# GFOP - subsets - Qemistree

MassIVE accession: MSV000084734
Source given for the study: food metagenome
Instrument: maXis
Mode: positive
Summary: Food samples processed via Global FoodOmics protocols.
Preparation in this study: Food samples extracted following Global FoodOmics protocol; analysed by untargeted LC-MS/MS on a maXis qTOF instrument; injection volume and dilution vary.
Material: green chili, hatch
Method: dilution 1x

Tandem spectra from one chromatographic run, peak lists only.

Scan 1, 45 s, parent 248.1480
{"peak_mz": [72.082, 89.039, 107.049, 117.033, 135.043, 136.047, 145.028, 163.039, 164.042, 234.113],
 "I": [1, 3, 3, 9, 30, 1, 20, 100, 3, 1]}

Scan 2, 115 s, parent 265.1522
{"peak_mz": [112.110, 117.032, 119.050, 123.044, 125.069, 145.028, 146.031, 149.059, 165.055, 177.055, 178.055],
 "I": [3, 8, 5, 5, 5, 92, 6, 18, 3, 100, 10]}

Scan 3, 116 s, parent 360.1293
{"peak_mz": [135.045, 145.030, 163.039, 163.079, 164.042, 181.049],
 "I": [11, 10, 100, 5, 9, 15]}

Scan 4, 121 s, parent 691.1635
{"peak_mz": [147.041, 163.042, 221.011, 237.029, 349.088, 350.093, 351.086, 365.055, 366.061, 367.062, 383.068],
 "I": [6, 6, 4, 6, 100, 21, 5, 82, 15, 4, 25]}

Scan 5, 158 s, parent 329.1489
{"peak_mz": [135.042, 136.050, 145.027, 149.058, 163.039, 164.042, 234.112, 235.116],
 "I": [4, 3, 8, 12, 100, 12, 30, 7]}

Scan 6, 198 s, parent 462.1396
{"peak_mz": [124.037, 124.111, 145.026, 145.066, 147.042, 163.038, 177.055, 298.203, 299.201, 303.048, 442.244, 459.193, 460.179, 460.255],
 "I": [16, 42, 6, 5, 6, 11, 28, 40, 7, 7, 8, 5, 8, 100]}

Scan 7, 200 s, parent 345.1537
{"peak_mz": [85.028, 109.102, 112.075, 137.062, 137.095, 138.097, 145.028, 163.039, 165.092, 177.054, 178.058, 248.128, 250.132],
 "I": [4, 18, 5, 9, 80, 5, 22, 5, 9, 100, 12, 31, 5]}

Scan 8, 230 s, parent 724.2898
{"peak_mz": [122.028, 131.064, 145.056, 147.065, 147.118, 149.075, 150.073, 155.082, 177.054, 203.044, 217.086, 236.110, 245.059, 257.096, 261.128, 273.125, 274.132, 280.099, 286.111, 299.106, 300.112, 306.135, 308.094, 317.049, 317.119, 318.120, 327.137, 371.123, 383.127, 384.134, 385.155, 446.161, 447.164, 448.160, 594.221, 724.292],
 "I": [13, 5, 5, 5, 6, 79, 7, 8, 5, 7, 6, 5, 7, 21, 20, 37, 7, 29, 6, 18, 5, 17, 11, 5, 33, 9, 11, 20, 14, 6, 8, 100, 19, 7, 13, 14]}

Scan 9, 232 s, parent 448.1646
{"peak_mz": [117.072, 119.084, 123.026, 123.080, 131.054, 139.017, 139.055, 147.081, 149.095, 151.022, 151.058, 152.061, 153.074, 155.089, 165.091, 167.108, 179.053, 181.068, 188.093, 197.062, 198.067, 199.078, 200.041, 202.089, 207.077, 216.032, 269.092, 271.097, 287.052, 288.126, 322.099, 325.070, 366.140, 412.137, 432.170],
 "I": [7, 9, 9, 10, 6, 6, 5, 8, 6, 5, 100, 20, 6, 7, 9, 12, 5, 13, 8, 36, 8, 11, 5, 6, 7, 7, 6, 9, 10, 10, 5, 5, 5, 8, 5]}

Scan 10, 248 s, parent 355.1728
{"peak_mz": [86.098, 98.976, 105.070, 107.088, 158.996, 177.006, 197.138, 201.035, 203.051, 205.054, 328.158, 355.173],
 "I": [4, 5, 6, 4, 5, 5, 4, 9, 11, 4, 4, 100]}

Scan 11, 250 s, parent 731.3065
{"peak_mz": [97.026, 127.039, 145.049, 207.063, 263.061, 271.204, 279.040, 289.215, 344.085, 345.095, 363.059, 379.036, 381.070, 451.273, 452.265, 488.229, 488.699, 525.119, 569.256, 569.744, 570.265, 595.380, 596.380, 641.272, 641.774, 650.277, 650.788, 651.288, 687.165, 688.161, 722.293, 722.805, 729.257, 729.302, 731.306],
 "I": [8, 9, 25, 8, 16, 14, 7, 6, 60, 11, 8, 10, 12, 17, 6, 8, 6, 18, 13, 10, 7, 10, 6, 13, 9, 17, 5, 8, 32, 8, 6, 8, 6, 6, 100]}

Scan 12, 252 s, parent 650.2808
{"peak_mz": [109.026, 120.082, 127.039, 137.058, 145.049, 151.039, 153.018, 163.058, 263.060, 271.060, 271.210, 273.076, 274.079, 337.107, 345.050, 363.060, 381.079, 488.726, 525.130, 560.248, 569.252, 569.747, 633.332, 641.283, 650.278],
 "I": [3, 4, 16, 5, 18, 7, 27, 6, 8, 4, 3, 89, 9, 4, 5, 5, 3, 4, 6, 8, 13, 7, 5, 6, 100]}
